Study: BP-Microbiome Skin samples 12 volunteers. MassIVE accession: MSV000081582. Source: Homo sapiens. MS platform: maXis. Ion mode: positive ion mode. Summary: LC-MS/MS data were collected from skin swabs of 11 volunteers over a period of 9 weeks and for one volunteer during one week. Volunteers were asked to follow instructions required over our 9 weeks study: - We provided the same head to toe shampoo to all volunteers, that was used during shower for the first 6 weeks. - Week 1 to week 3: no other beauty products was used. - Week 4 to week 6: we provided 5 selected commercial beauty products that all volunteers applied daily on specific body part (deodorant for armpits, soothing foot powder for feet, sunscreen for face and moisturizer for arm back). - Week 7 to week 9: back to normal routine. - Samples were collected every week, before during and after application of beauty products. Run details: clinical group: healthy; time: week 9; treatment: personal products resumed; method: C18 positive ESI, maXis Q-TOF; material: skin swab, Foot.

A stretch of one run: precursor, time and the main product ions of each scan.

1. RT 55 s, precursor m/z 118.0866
101.0560=27
118.0876=100

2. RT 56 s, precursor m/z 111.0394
86.9996=81
88.0224=88
91.0243=61
96.0087=87
97.0236=81
99.0119=81
100.0135=100
100.0334=78

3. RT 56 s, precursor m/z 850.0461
228.9182=46
245.9341=41
247.9334=55
319.9304=52
445.0498=44
451.9583=45
537.0472=43
543.9612=53
547.5464=50
563.9835=59
594.0673=50
642.0363=50
807.9932=100
850.0382=46

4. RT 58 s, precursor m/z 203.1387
107.0867=32
132.0978=78
141.0913=32
142.9891=45
146.0598=100
155.1019=42
157.1362=42
166.0841=42
177.9825=45
180.0198=32
181.9480=42
185.1557=37
188.0715=73
203.1414=84

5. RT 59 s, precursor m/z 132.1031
86.0971=86
132.1030=100

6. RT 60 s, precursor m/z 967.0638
201.0671=34
223.0223=31
247.9397=27
321.9319=28
391.9368=39
525.9246=31
594.9204=28
649.3254=34
672.5887=39
700.5958=28
717.1141=48
922.0035=100
922.0797=38
923.0256=31

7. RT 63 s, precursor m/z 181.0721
97.9291=37
97.9700=100
113.9638=29
121.0309=44
125.0618=53
145.0335=39
145.0862=41
157.9796=39
158.9681=43
159.9446=52
159.9695=64
163.0595=45
163.9416=32
181.0748=54

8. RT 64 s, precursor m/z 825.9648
262.8860=20
328.1393=29
349.9971=23
362.1430=27
367.9580=23
371.0302=21
372.9780=21
431.9830=25
469.9317=23
559.8818=22
607.8734=25
653.6536=22
693.0341=20
825.9658=100

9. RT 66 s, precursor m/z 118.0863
98.9567=13
99.9578=15
118.0877=100

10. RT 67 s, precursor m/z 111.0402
79.0181=95
87.0052=89
88.0243=89
97.0321=100
99.0081=60
100.0314=95
109.0353=61
111.0434=56

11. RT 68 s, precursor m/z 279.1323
129.0661=35
134.0434=33
136.0751=65
149.0231=100
149.0495=30
177.1005=30
183.1137=41
191.0899=30
200.0762=29
205.0956=32
219.0621=31
233.1321=34
250.9476=41
279.1354=30

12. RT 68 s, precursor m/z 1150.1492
226.1087=21
227.0761=20
228.1279=17
229.1568=100
229.1836=23
231.1640=17
249.9189=18
661.0801=17
755.6878=19
893.8935=17
922.0035=18
943.9847=18
1003.9141=21
1003.9771=18

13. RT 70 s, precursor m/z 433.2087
118.0663=34
138.0641=30
188.0709=100
189.0660=29
205.0941=36
206.1019=38
210.1512=36
210.9762=36
229.0176=41
258.0290=46
297.1948=40
302.0880=37
303.1739=33
410.4873=50

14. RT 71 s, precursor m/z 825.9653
153.0047=34
195.1274=31
236.9552=29
249.0587=27
315.8936=26
317.8470=32
434.4121=27
449.9090=33
469.9176=27
527.3120=28
561.9114=26
695.1087=32
741.5032=31
825.9621=100

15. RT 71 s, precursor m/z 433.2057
121.1032=26
140.0732=34
171.1149=31
188.0686=95
189.0797=27
205.0966=100
212.9821=34
231.1737=46
248.0088=21
296.0718=32
300.1598=36
317.1102=37
370.2039=22
417.1356=19

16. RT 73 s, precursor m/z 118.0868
80.8685=14
118.0869=100

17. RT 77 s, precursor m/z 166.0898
88.9350=44
119.0903=46
120.0797=28
130.9657=34
131.0719=40
131.0909=17
149.0617=42
150.0975=37
154.0566=47
162.0104=36
166.0868=100

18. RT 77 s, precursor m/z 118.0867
80.9436=10
118.0851=100

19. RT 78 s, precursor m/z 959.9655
230.0506=46
245.8876=38
249.0618=49
281.9597=53
316.9792=45
469.9218=38
470.0080=42
656.1315=40
791.0615=39
847.9442=66
861.0248=58
903.9485=39
957.9818=57
959.9621=100

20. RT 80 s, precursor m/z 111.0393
87.0044=100
88.0187=45
96.0087=42
108.0144=32

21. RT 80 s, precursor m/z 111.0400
74.9767=84
88.0206=99
99.0139=100

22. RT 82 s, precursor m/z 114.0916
114.0915=100
114.1168=12

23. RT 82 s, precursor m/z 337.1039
120.0815=31
135.1020=50
205.7738=40
217.0982=48
225.0459=44
227.1263=33
245.0623=30
261.1326=34
272.9402=41
276.1418=29
318.0951=41
327.1860=38
335.1410=36
337.1054=100

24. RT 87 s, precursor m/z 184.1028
74.9406=23
97.9721=47
113.9640=51
116.9758=22
123.0813=19
131.9736=48
138.0547=30
140.0566=26
145.1078=23
155.0747=20
156.1385=37
159.9681=100
160.9695=21
177.9825=24

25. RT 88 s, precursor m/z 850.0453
138.9953=18
175.9937=14
193.9960=14
236.0258=17
338.0294=16
409.9398=16
475.7487=14
543.9524=15
568.0540=14
592.0151=14
655.9940=19
808.0051=100
809.0082=32
850.0508=28

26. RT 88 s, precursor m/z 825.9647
233.1212=26
245.8930=45
247.9336=27
281.1491=39
308.0636=31
315.9077=27
337.8980=31
449.8944=30
581.9405=26
583.0767=26
608.1923=37
693.9454=38
708.6329=29
825.9609=100

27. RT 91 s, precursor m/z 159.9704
90.9447=34
96.0886=37
97.0478=35
97.9671=100
99.0833=70
113.9632=42
114.0913=42
115.0530=37
115.9781=49
131.9731=58
132.0805=29
137.9870=32
143.0961=30
159.9714=90

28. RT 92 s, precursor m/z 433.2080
111.1148=23
144.0775=35
159.9698=22
182.0500=26
188.0720=100
191.0996=22
195.1051=27
205.0985=92
227.1112=34
228.0859=29
229.1552=28
233.0848=26
269.0394=30
308.0426=27

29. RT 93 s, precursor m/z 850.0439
203.9698=22
249.0617=20
325.9824=17
429.9611=19
443.1147=18
450.9450=19
563.9609=20
593.0894=17
677.0355=18
807.9954=100
808.1162=27
808.9993=39
809.9857=21
830.4836=19

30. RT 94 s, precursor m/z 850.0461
246.9173=30
249.0630=25
258.9655=35
348.9791=26
349.1128=27
388.9909=26
451.9649=27
491.9713=33
535.1376=26
543.9530=31
638.1139=30
662.0823=27
725.6735=28
807.9985=100
